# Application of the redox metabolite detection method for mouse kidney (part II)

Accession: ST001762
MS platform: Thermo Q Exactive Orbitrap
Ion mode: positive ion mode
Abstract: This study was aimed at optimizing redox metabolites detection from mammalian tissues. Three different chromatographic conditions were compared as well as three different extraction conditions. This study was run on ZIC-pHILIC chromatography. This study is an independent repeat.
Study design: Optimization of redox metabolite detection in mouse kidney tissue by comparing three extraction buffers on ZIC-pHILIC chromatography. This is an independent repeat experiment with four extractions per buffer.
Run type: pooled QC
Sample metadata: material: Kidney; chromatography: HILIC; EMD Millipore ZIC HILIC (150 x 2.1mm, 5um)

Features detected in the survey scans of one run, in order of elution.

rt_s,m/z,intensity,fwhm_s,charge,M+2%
568,382.077,2.0e5,12,-,-
568,271.069,2.0e5,9,-,-
568,308.098,1.9e5,13,-,-
568,291.095,1.9e5,9,-,-
568,382.124,1.6e5,6,-,-
568,545.461,1.6e5,28,-,-
568,267.109,1.3e5,12,-,-
568,492.405,1.2e5,9,-,-
568,202.071,1.2e5,12,-,-
568,329.193,1.2e5,15,-,-
568,340.393,9.4e4,12,-,-
569,365.106,4.3e5,13,-,-
569,502.065,2.2e5,9,-,-
569,284.197,1.7e5,24,-,-
571,204.134,3.2e5,13,-,-
571,285.105,3.1e5,12,-,-
571,372.151,3.0e5,16,-,-
571,231.134,1.7e5,10,-,-
571,110.071,1.6e5,31,-,-
571,163.071,1.5e5,16,-,-
571,572.489,1.5e5,24,-,-
571,416.374,1.4e5,25,-,-
571,200.165,1.3e5,28,-,-
572,302.135,2.2e5,24,-,-
572,241.079,1.6e5,7,-,-
572,247.165,1.3e5,16,-,-
572,157.122,9.6e4,12,-,-
574,204.044,9.3e5,6,-,-
574,192.024,7.5e5,12,-,-
574,361.101,5.8e5,12,-,-
574,249.108,5.5e5,24,-,-
574,170.092,5.2e5,40,-,-
574,165.088,5.2e5,15,-,-
574,190.107,5.2e5,178,-,-
574,284.099,5.0e5,6,-,-
574,228.098,3.0e5,13,-,-
574,377.050,2.7e5,13,-,-
574,297.144,2.1e5,13,-,-
574,273.155,2.1e5,13,-,-
574,197.041,2.0e5,13,-,-
574,317.171,1.8e5,10,-,-
574,320.145,1.7e5,13,-,-
574,249.096,1.6e5,9,-,-
574,198.089,1.4e5,12,-,-
574,238.092,1.4e5,15,-,-
574,305.134,1.4e5,13,-,-
574,177.149,1.2e5,12,-,-
574,463.147,1.1e5,19,-,-
574,169.122,1.0e5,15,-,-
574,310.176,9.5e4,13,-,-
574,285.155,9.0e4,9,-,-
574,336.311,8.7e4,13,-,-
575,371.042,8.2e5,18,-,-
575,326.171,5.5e5,13,1,-
575,275.160,4.9e5,15,-,-
575,194.058,4.7e5,13,-,-
575,148.048,2.5e5,10,-,-
575,450.061,2.2e5,18,-,-
575,234.077,1.8e5,18,-,-
575,130.086,1.7e5,25,-,-
575,301.187,1.5e5,12,-,-
575,290.135,1.3e5,16,-,-
575,210.087,1.3e5,9,-,-
575,152.032,1.2e5,12,-,-
575,350.326,9.2e4,21,-,-
577,175.071,9.0e5,13,-,-
577,363.169,8.1e5,15,1,-
577,288.119,5.3e5,21,-,-
577,87.044,4.9e5,16,-,-
577,152.049,4.0e5,13,-,-
577,86.060,3.9e5,18,-,-
577,288.105,3.4e5,12,-,-
577,471.104,2.7e5,15,-,-
577,168.044,2.7e5,18,-,-
577,568.185,2.5e5,13,-,-
577,317.083,2.3e5,12,-,-
577,228.111,2.1e5,12,-,-
577,226.038,2.0e5,15,-,-
577,408.162,1.9e5,12,-,-
577,289.176,1.8e5,9,-,-
577,704.578,1.7e5,70,-,-
577,458.213,1.6e5,9,-,-
577,286.176,1.6e5,15,-,-
577,172.072,1.5e5,18,-,-
577,337.089,1.3e5,21,-,-
577,136.105,1.3e5,29,-,-
577,214.180,9.3e4,12,-,-
578,331.111,9.0e5,12,1,-
578,301.150,5.1e5,22,-,-
578,266.123,5.0e5,13,-,-
578,439.142,4.9e5,12,-,-
578,570.125,4.7e5,12,-,-
578,260.027,4.6e5,12,-,-
578,428.079,4.2e5,21,-,-
578,261.155,3.6e5,13,-,-
578,734.569,2.9e5,43,-,-
578,186.016,2.8e5,12,-,-
578,447.347,2.8e5,299,-,-
578,113.000,2.7e5,13,-,-
578,148.110,2.3e5,9,-,-
578,176.055,2.1e5,25,-,-
578,333.165,2.0e5,15,-,-
578,440.199,1.8e5,7,-,-
578,339.077,1.6e5,10,-,-
578,200.184,1.4e5,27,-,-
578,249.054,1.2e5,10,-,-
578,409.014,1.2e5,6,-,-
578,116.071,1.1e5,15,-,-
578,240.604,1.0e5,13,-,-
578,427.219,1.0e5,6,-,-
580,254.019,8.8e5,10,-,-
580,154.074,7.8e5,15,-,-
580,347.085,5.2e5,13,-,-
580,562.096,3.9e5,9,-,-
580,314.182,3.3e5,15,-,-
580,393.040,2.9e5,12,-,-
580,195.102,2.1e5,32,-,-
580,407.080,1.9e5,9,-,-
580,480.114,1.6e5,10,-,-
580,226.097,1.6e5,24,-,-
580,285.090,1.6e5,12,-,-
580,192.168,1.5e5,22,-,-
580,806.568,1.4e5,21,-,-
580,488.358,1.2e5,21,-,-
581,149.058,9.1e5,15,-,-
581,213.098,5.6e5,28,-,-
581,118.065,5.2e5,19,-,-
581,548.142,5.0e5,13,-,-
581,131.034,3.9e5,12,-,-
581,347.156,3.2e5,18,-,-
581,426.183,2.3e5,9,-,-
581,427.151,1.9e5,9,-,-
581,207.159,1.8e5,31,-,-
581,338.182,1.5e5,16,-,-
581,278.269,1.5e5,34,-,-
581,252.997,1.3e5,28,-,-
581,101.060,1.3e5,16,-,-
583,333.117,5.9e5,10,-,-
583,703.575,4.5e5,61,-,-
583,360.362,3.3e5,66,-,-
583,475.083,3.3e5,9,-,-
583,646.174,3.0e5,9,-,-
583,629.136,2.3e5,9,-,-
583,392.288,2.1e5,226,-,-
583,161.128,2.0e5,13,-,-
583,690.136,1.9e5,16,-,-
583,792.590,1.9e5,15,-,-
583,211.056,1.6e5,12,-,-
583,314.146,1.2e5,22,-,-
583,144.138,1.2e5,25,-,-
584,222.079,5.9e5,15,-,-
584,311.164,3.9e5,272,-,-
584,116.107,3.9e5,29,-,-
584,262.103,3.6e5,15,-,-
584,75.100,3.5e5,103,-,-
584,668.157,3.3e5,10,-,-
584,156.042,3.1e5,15,-,-
584,399.251,2.6e5,231,-,-
584,353.108,2.5e5,10,-,-
584,117.091,2.4e5,15,-,-
584,538.135,1.9e5,12,-,-
584,616.176,1.8e5,34,-,-
584,538.164,1.6e5,40,-,-
584,438.379,1.6e5,34,-,-
584,116.053,1.5e5,92,-,-
584,85.028,1.5e5,13,-,-
584,294.040,1.5e5,13,-,-
584,125.071,1.3e5,50,-,-
584,215.157,1.2e5,12,-,-
584,91.770,1.1e5,18,-,-
584,72.081,9.0e4,13,-,-
586,421.111,8.4e5,13,-,-
586,329.149,4.8e5,18,-,-
586,101.035,4.6e5,12,-,-
586,742.108,3.9e5,10,-,-
586,340.028,3.8e5,21,-,-
586,320.037,2.9e5,18,-,-
586,205.082,1.5e5,7,-,-
586,115.123,1.2e5,52,-,-
586,282.221,1.1e5,25,-,-
586,74.098,1.0e5,12,-,-
586,559.095,9.9e4,16,-,-
587,119.058,8.5e5,18,-,-
587,306.075,5.3e5,18,-,-
587,263.049,3.7e5,16,-,-
587,222.029,3.5e5,18,-,-
587,775.135,2.6e5,10,-,-
587,118.095,1.6e5,15,-,-
587,139.112,1.5e5,44,-,-
587,100.076,1.5e5,61,-,-
587,192.138,1.3e5,31,-,-
587,620.438,9.9e4,10,-,-
589,720.126,6.5e5,13,1,-
589,285.119,4.5e5,16,-,-
589,423.075,3.9e5,10,-,-
589,144.065,3.6e5,18,-,-
589,111.092,3.0e5,109,-,-
589,346.197,2.9e5,16,-,-
589,297.058,1.9e5,38,-,-
589,421.322,1.7e5,29,-,-
